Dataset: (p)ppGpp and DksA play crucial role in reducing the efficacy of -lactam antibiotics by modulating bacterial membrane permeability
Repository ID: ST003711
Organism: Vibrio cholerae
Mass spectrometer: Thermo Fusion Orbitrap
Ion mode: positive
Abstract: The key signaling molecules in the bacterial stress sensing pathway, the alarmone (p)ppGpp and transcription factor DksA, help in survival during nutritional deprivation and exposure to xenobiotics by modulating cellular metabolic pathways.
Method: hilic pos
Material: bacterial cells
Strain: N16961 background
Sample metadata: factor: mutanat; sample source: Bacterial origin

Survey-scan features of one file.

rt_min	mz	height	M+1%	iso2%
4.11	259.1653	5.2e3	-	-
4.14	484.2542	4.6e4	29	-
4.14	334.6934	3.6e4	-	-
4.14	680.4803	2.9e4	49	-
4.14	394.6493	2.8e4	-	-
4.14	246.7840	2.7e4	-	-
4.14	412.6207	2.6e4	-	-
4.14	94.0653	2.3e4	-	-
4.14	486.5532	2.1e4	-	-
4.14	213.8472	1.8e4	-	-
4.14	392.6520	1.5e4	-	-
4.14	546.5091	1.1e4	-	-
4.14	684.2031	1.1e4	56	-
4.14	861.5699	1.1e4	-	-
4.14	857.5758	1.1e4	-	-
4.14	819.7113	1.0e4	-	-
4.14	880.5026	1.0e4	-	-
4.14	843.5987	9.7e3	-	-
4.14	562.4831	8.9e3	-	-
4.14	845.5961	8.7e3	-	-
4.14	800.7790	8.6e3	-	-
4.14	878.5052	8.2e3	-	-
4.14	775.8554	8.2e3	-	-
4.14	794.7875	8.1e3	-	-
4.14	801.7402	7.6e3	-	-
4.14	306.2428	7.4e3	-	-
4.14	841.6017	7.4e3	-	-
4.14	474.5740	7.3e3	-	-
4.14	359.9835	7.1e3	-	-
4.14	910.3814	7.0e3	-	-
4.14	302.7456	6.7e3	-	-
4.14	194.1387	6.3e3	-	-
4.14	416.2855	6.2e3	-	-
4.14	266.7531	6.1e3	-	-
4.14	826.6635	6.0e3	-	-
4.14	550.6288	5.5e3	-	-
4.14	291.7748	5.4e3	-	-
4.14	269.2112	5.2e3	-	-
4.14	340.0074	5.1e3	-	-
4.17	114.8939	4.6e4	-	-
4.17	338.6881	3.7e4	-	-
4.17	320.7167	3.6e4	-	-
4.17	367.2381	2.7e4	-	-
4.17	116.8910	2.0e4	-	-
4.17	408.6261	1.8e4	-	-
4.17	488.5506	1.6e4	-	-
4.17	266.0748	1.4e4	-	-
4.17	817.7141	1.3e4	-	-
4.17	796.7845	1.2e4	-	-
4.17	815.7167	1.1e4	-	-
4.17	452.6078	1.0e4	-	-
4.17	283.0521	1.0e4	-	-
4.17	482.5587	9.8e3	-	-
4.17	376.6782	9.2e3	-	-
4.17	170.8544	9.1e3	-	-
4.17	822.6694	9.0e3	-	-
4.17	324.7115	8.5e3	-	-
4.17	429.9140	7.7e3	-	-
4.17	255.2431	7.7e3	-	-
4.17	773.8585	7.4e3	-	-
4.17	571.5310	7.2e3	-	-
4.17	889.4524	6.8e3	-	-
4.17	569.5336	6.2e3	-	-
4.17	530.5351	6.2e3	-	-
4.17	234.1336	5.9e3	-	-
4.17	284.8054	5.8e3	-	-
4.17	450.6108	5.3e3	-	-
4.20	229.1547	7.2e4	14	-
4.20	262.7580	5.9e4	-	-
4.20	336.6907	5.5e4	-	-
4.20	138.0663	5.4e4	-	-
4.20	410.6233	3.2e4	-	-
4.20	308.2432	3.1e4	-	-
4.20	139.9148	2.7e4	-	-
4.20	244.7869	2.5e4	-	-
4.20	322.7140	2.2e4	-	-
4.20	484.5559	2.1e4	-	-
4.20	536.1655	1.6e4	-	-
4.20	271.8059	1.2e4	-	-
4.20	81.0530	1.2e4	-	-
4.20	439.6398	1.0e4	-	-
4.20	836.6464	1.0e4	-	-
4.20	246.1449	9.9e3	-	-
4.20	309.2273	9.2e3	-	-
4.20	148.0605	8.6e3	-	-
4.20	866.5252	8.5e3	-	-
4.20	821.7086	8.4e3	-	-
4.20	824.6666	8.2e3	-	-
4.20	306.2640	8.0e3	-	-
4.20	115.0754	7.5e3	-	-
4.20	215.8446	6.7e3	-	-
4.20	134.0812	6.5e3	-	-
4.20	298.0969	6.3e3	-	-
4.20	578.3175	5.5e3	-	-
4.20	799.7429	5.2e3	-	-
4.20	760.2201	5.1e3	-	-
4.20	405.6944	5.0e3	-	-
4.23	291.2166	4.0e4	-	-
4.23	322.2952	3.0e4	21	-
4.23	235.1540	2.3e4	-	-
4.23	363.7098	1.9e4	-	-
4.23	242.0771	1.8e4	-	-
4.23	289.7772	1.8e4	-	-
4.23	188.8252	1.7e4	-	-
4.23	487.2876	1.5e4	-	-
4.23	487.1784	1.2e4	-	-
4.23	437.6424	1.2e4	-	-
4.23	398.6440	1.2e4	-	-
4.23	558.4885	1.0e4	-	-
4.23	456.6027	9.4e3	-	-
4.23	345.2134	8.4e3	-	-
4.23	777.8524	7.8e3	-	-
4.23	284.0469	7.5e3	-	-
4.23	908.3842	7.1e3	-	-
4.23	99.0806	6.6e3	-	-
4.23	499.5957	6.0e3	-	-
4.23	256.0695	5.6e3	-	-
4.23	509.5777	5.5e3	-	-
4.23	360.2131	5.5e3	-	-
4.23	538.1627	5.4e3	-	-
4.23	199.2057	5.3e3	-	-
4.26	396.6466	2.3e4	-	-
4.26	472.5766	1.8e4	-	-
4.26	542.5145	1.5e4	-	-
4.26	560.4858	1.4e4	-	-
4.26	663.4537	1.4e4	-	-
4.26	414.6180	1.2e4	-	-
4.26	215.1254	1.0e4	-	-
4.26	355.9813	1.0e4	-	-
4.26	798.7819	8.6e3	-	-
4.26	513.5724	7.9e3	-	-
4.26	528.5379	7.7e3	-	-
4.26	842.6379	7.6e3	-	-
4.26	98.9190	7.3e3	-	-
4.26	694.3742	7.3e3	-	-
4.26	480.2805	7.3e3	-	-
4.26	636.4158	7.1e3	-	-
4.26	221.1384	6.2e3	-	-
4.26	205.0859	5.5e3	-	-
4.26	189.8900	5.4e3	-	-
4.26	676.4030	5.2e3	-	-
4.26	355.1363	5.1e3	-	-
4.28	353.2224	2.9e4	-	-
4.28	186.8283	2.5e4	-	-
4.28	157.1223	2.0e4	-	-
4.28	466.5847	1.3e4	-	-
4.28	495.6010	1.1e4	-	-
4.28	188.0684	9.6e3	-	-
4.28	175.1329	8.5e3	-	-
4.28	304.7428	7.6e3	-	-
4.28	273.8031	7.3e3	-	-
4.28	602.4705	7.2e3	-	-
4.28	493.6037	6.1e3	-	-
4.28	148.0969	5.9e3	-	-
4.28	389.0951	5.3e3	-	-
4.28	299.0541	5.3e3	-	-
4.28	310.2225	5.2e3	-	-
4.31	260.7609	5.3e4	-	-
4.31	264.7554	2.4e4	-	-
4.31	511.5749	9.2e3	-	-
4.31	368.2415	8.7e3	-	-
4.31	502.2437	7.4e3	-	-
4.31	556.2754	7.1e3	-	-
4.31	262.8757	6.5e3	-	-
4.31	302.1459	6.0e3	-	-
4.31	490.5481	5.8e3	-	-
4.31	197.8733	5.5e3	-	-
4.34	468.5820	2.6e4	-	-
4.34	83.0605	1.7e4	-	-
4.34	194.9457	1.6e4	-	-
4.34	232.9016	1.4e4	-	-
4.34	306.8342	1.4e4	-	-
4.34	290.8602	9.3e3	-	-
4.34	618.4444	9.2e3	-	-
4.34	526.5407	8.3e3	-	-
4.34	409.2716	7.8e3	-	-
4.34	382.7642	7.8e3	-	-
4.34	380.7668	7.3e3	-	-
4.34	452.3220	7.1e3	-	-
4.34	522.5974	6.8e3	-	-
4.34	308.8317	6.7e3	-	-
4.34	366.7902	5.7e3	-	-
4.34	604.4679	5.7e3	-	-
4.34	357.2403	5.4e3	-	-
4.37	136.0216	1.8e4	-	-
4.37	361.7125	1.6e4	-	-
4.37	116.0529	1.2e4	-	-
4.37	268.8783	9.8e3	-	-
4.37	216.9277	8.4e3	-	-
4.37	616.4473	7.8e3	-	-
4.37	364.7929	7.4e3	-	-
4.37	284.2948	7.2e3	-	-
4.37	456.6970	6.9e3	-	-
4.37	427.3784	5.9e3	-	-
4.37	104.9924	5.8e3	-	-
4.37	262.1803	5.7e3	-	-
4.37	207.1591	5.2e3	-	-
4.37	523.7519	5.1e3	-	-
4.40	319.2844	3.9e4	-	-
4.40	202.1438	2.2e4	-	-
4.40	544.5118	1.4e4	-	-
4.40	263.1391	1.4e4	-	-
4.40	248.7814	1.1e4	-	-
4.40	454.6052	1.0e4	-	-
4.40	701.4097	8.1e3	-	-
4.40	497.5983	8.1e3	-	-
4.43	402.2125	2.2e4	-	-
4.43	304.0794	7.2e3	-	-
4.43	158.0965	7.0e3	-	-
4.43	685.2036	6.8e3	-	-
4.43	151.0965	6.5e3	-	-
4.43	282.2792	6.4e3	-	-
4.43	172.8514	6.1e3	-	-
4.46	172.1526	8.5e3	-	-
4.46	178.1339	8.4e3	-	-
4.46	622.4391	6.1e3	-	-
4.46	362.9739	5.5e3	-	-
4.46	765.6019	5.3e3	-	-
4.46	708.3512	5.1e3	-	-
4.49	286.1763	7.3e3	-	-
4.49	302.3054	7.2e3	-	-
4.49	381.2174	7.2e3	-	-
4.49	613.7424	6.7e3	-	-
4.49	692.3770	6.4e3	-	-
4.49	548.5066	5.5e3	-	-
4.52	620.4418	9.5e3	-	-
4.52	347.1926	8.6e3	-	-
4.52	116.0165	6.9e3	-	-
4.52	705.6459	6.7e3	-	-
4.52	389.8632	6.2e3	-	-
4.52	543.9383	5.7e3	-	-
4.52	564.4806	5.6e3	-	-
4.55	474.2683	3.0e4	-	-
4.55	414.2154	2.2e4	-	-
4.55	485.8456	1.6e4	-	-
4.55	460.2695	1.5e4	-	-
4.55	615.7394	1.3e4	-	-
4.55	277.0619	1.1e4	-	-
4.55	326.1096	9.9e3	-	-
4.55	247.0939	8.8e3	-	-
4.55	525.2809	8.1e3	-	-
4.55	629.7163	7.3e3	-	-
4.55	523.1732	5.7e3	-	-
4.55	243.0014	5.6e3	-	-
4.55	168.0656	5.4e3	-	-
4.58	103.0544	2.4e4	-	-
4.58	239.1061	2.4e4	-	-
4.58	364.0655	1.2e4	-	-
4.58	299.9567	1.1e4	-	-
4.58	674.3721	1.0e4	-	-
4.58	468.0088	1.0e4	-	-
4.58	178.0355	8.9e3	-	-
4.58	543.8041	8.7e3	-	-
4.58	634.4185	8.6e3	-	-
4.58	707.6432	7.8e3	-	-
4.58	158.0815	6.9e3	-	-
4.58	317.9282	6.8e3	-	-
4.58	613.0345	5.8e3	-	-
4.58	218.1540	5.8e3	-	-
4.61	180.1019	3.2e4	-	-
4.61	186.0761	2.3e4	-	-
4.61	315.9307	1.7e4	-	-
4.61	320.0090	1.5e4	-	-
4.61	118.0652	1.4e4	-	-
4.61	226.0241	1.3e4	-	-
4.61	378.1021	1.1e4	-	-
4.61	555.7833	1.1e4	-	-
4.61	149.0598	1.1e4	-	-
4.61	629.0084	9.7e3	-	-
4.61	539.8096	9.6e3	-	-
4.61	258.0375	8.8e3	-	-
4.61	361.0047	8.7e3	-	-
4.61	131.0492	7.6e3	-	-
4.61	167.0833	7.3e3	-	-
4.61	123.0917	7.2e3	-	-
4.61	584.7997	6.6e3	-	-
4.61	391.8607	6.3e3	-	-
4.61	691.6691	6.1e3	-	-
4.61	553.3691	6.0e3	-	-
4.61	763.6048	5.0e3	-	-
4.64	222.0972	5.6e4	9	-
4.64	290.1711	4.9e4	-	-
4.64	407.9184	4.7e4	10	91
4.64	318.0118	4.0e4	-	-
4.64	241.9981	3.8e4	-	-
4.64	483.8482	3.2e4	-	-
4.64	481.8509	2.7e4	-	-
4.64	465.8770	2.4e4	-	-
4.64	467.8742	2.2e4	-	-
4.64	391.9444	2.2e4	-	-
4.64	219.1340	2.1e4	-	-
4.64	328.1270	2.0e4	-	-
4.64	557.7807	1.6e4	-	-
4.64	541.8068	1.5e4	-	-
4.64	411.9132	1.4e4	-	-
4.64	559.7780	1.2e4	-	-
4.64	373.8894	1.2e4	-	-
4.64	224.0778	1.1e4	-	-
4.64	617.7368	1.1e4	-	-
4.64	631.0056	9.4e3	-	-
4.64	434.9374	8.8e3	-	-
4.64	469.8716	8.6e3	-	-
4.64	281.0090	8.1e3	-	-
4.64	246.1449	7.6e3	-	-
4.64	449.9031	5.9e3	-	-
4.64	395.9392	5.1e3	-	-
4.67	333.9857	7.4e4	11	44
4.67	393.9416	1.9e4	-	-
4.67	138.0550	1.6e4	-	-
4.67	721.5070	1.5e4	44	-
4.67	465.1693	1.2e4	-	-
4.67	633.7106	1.0e4	-	-
4.67	555.0759	8.2e3	-	-
4.67	133.0990	7.9e3	-	-
4.67	375.8867	7.5e3	-	-
4.67	525.8330	6.2e3	-	-
4.67	243.9962	6.1e3	-	-
4.67	210.0118	5.9e3	-	-
4.70	136.1121	5.0e4	-	-
4.70	208.0137	4.0e4	-	-
4.70	268.1041	3.3e4	-	-
4.70	314.0638	2.5e4	-	-
4.70	297.0582	2.2e4	-	-
4.70	157.0761	1.9e4	-	-
4.70	276.1079	1.8e4	-	-
4.70	150.0065	1.3e4	-	-
4.70	218.0924	8.3e3	-	-
4.70	219.0764	8.0e3	-	-
4.70	146.0601	7.5e3	-	-
4.70	132.1207	5.3e3	-	-
4.70	298.0969	5.2e3	-	-
4.73	323.0389	1.4e4	-	-
4.73	285.0831	1.3e4	-	-
4.73	617.7850	9.0e3	-	-
4.73	621.7798	8.1e3	-	-
4.76	188.0706	6.8e4	11	-
4.76	543.8527	2.6e4	-	-
4.76	423.0064	2.1e4	-	-
4.76	189.1234	1.4e4	-	-
4.76	460.9624	1.3e4	-	-
4.76	192.0397	1.2e4	-	-
4.76	581.1009	1.2e4	-	-
4.76	617.0776	1.1e4	-	-
4.76	507.8759	1.1e4	-	-
4.76	693.0074	7.6e3	-	-
4.76	407.0326	7.2e3	-	-
4.76	381.0170	6.4e3	-	-
4.76	565.1270	6.3e3	-	-
4.76	145.0761	5.7e3	-	-
4.79	159.0917	6.1e4	12	-
4.79	753.0116	5.4e4	23	87
4.79	397.9849	5.0e4	-	-
4.79	162.0761	4.6e4	-	-
4.79	324.0592	2.5e4	-	-
4.79	826.9441	1.6e4	-	-
4.79	144.0655	1.3e4	-	-
4.79	453.9462	9.5e3	-	-
4.79	102.0339	7.1e3	-	-
4.79	399.9829	6.9e3	-	-
4.79	437.9388	5.9e3	-	-
4.79	785.2784	5.8e3	-	-
4.82	320.0393	3.4e4	-	-
4.82	737.0377	2.9e4	-	-
4.82	158.0839	1.6e4	-	-
4.82	757.0062	1.4e4	-	-
4.82	374.2285	1.4e4	-	-
4.82	716.5226	1.2e4	-	-
4.82	396.9909	1.1e4	-	-
4.82	314.0732	1.0e4	-	-
4.82	665.1026	8.7e3	-	-
4.82	706.0981	8.5e3	-	-
4.82	900.1691	7.5e3	-	-
4.85	627.1285	5.4e4	-	-
4.85	298.0781	2.5e4	-	-
4.85	739.0349	2.3e4	26	31
4.85	360.2131	2.1e4	-	-
4.85	286.1063	1.9e4	-	-
4.85	284.0393	1.3e4	-	-
4.85	130.0652	1.2e4	-	-
4.85	282.8305	1.1e4	-	-
4.85	281.0995	9.4e3	-	-
4.85	151.0489	8.1e3	-	-
4.85	603.1312	7.6e3	-	-
4.85	304.0889	7.1e3	-	-
4.85	90.0551	6.9e3	-	-
4.88	300.0939	6.4e4	12	-
4.88	153.0407	3.0e4	-	-
4.88	184.0466	2.8e4	-	-
4.88	156.0516	2.2e4	-	-
4.88	286.0781	1.7e4	-	-
4.88	946.1969	1.5e4	31	38
4.88	338.0499	1.5e4	-	-
4.88	313.0893	1.4e4	-	-
4.88	284.1568	1.2e4	-	-
4.88	182.1176	1.2e4	-	-
4.88	598.1965	9.9e3	-	-
4.88	683.0739	7.6e3	-	-
4.88	102.0663	7.1e3	-	-
4.88	247.1110	6.9e3	-	-
4.88	328.1365	6.8e3	-	-
